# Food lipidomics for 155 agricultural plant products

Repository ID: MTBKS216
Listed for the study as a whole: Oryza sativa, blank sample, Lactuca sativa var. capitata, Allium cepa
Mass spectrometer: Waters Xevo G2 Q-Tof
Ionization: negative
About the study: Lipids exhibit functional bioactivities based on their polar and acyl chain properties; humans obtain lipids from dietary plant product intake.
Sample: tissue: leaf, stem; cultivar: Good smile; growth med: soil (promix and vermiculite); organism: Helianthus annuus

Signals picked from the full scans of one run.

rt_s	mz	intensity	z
858	176.840	5.3e2	-
858	187.864	1.9e2	-
858	137.012	1.5e2	-
859	341.055	2.2e2	-
859	182.920	3.8e2	-
859	180.925	3.6e2	-
859	178.982	2.1e2	-
859	322.719	3.2e2	-
859	295.048	1.6e2	-
860	136.862	6.5e2	-
860	127.049	2.0e2	-
860	298.995	1.5e2	-
861	144.883	2.0e2	-
861	219.850	3.8e2	-
861	221.845	2.8e2	-
862	182.926	3.5e2	-
862	136.861	2.1e2	-
862	252.998	1.8e2	-
862	178.985	1.7e2	-
862	197.814	1.5e2	-
863	322.715	2.4e2	-
863	162.840	2.1e2	-
863	320.716	5.5e2	-
863	206.970	3.1e2	-
863	195.811	2.2e2	-
863	127.053	1.6e2	-
864	106.042	2.8e2	-
864	295.046	1.7e2	-
864	206.973	3.3e2	-
865	160.841	1.6e2	-
865	695.471	1.4e2	-
866	324.715	2.0e2	-
866	100.935	1.8e2	-
866	219.847	3.3e2	-
866	278.737	1.8e2	-
867	132.872	3.2e2	-
868	160.845	2.0e2	-
868	162.843	4.2e2	-
868	180.839	4.3e2	-
869	320.721	3.2e2	-
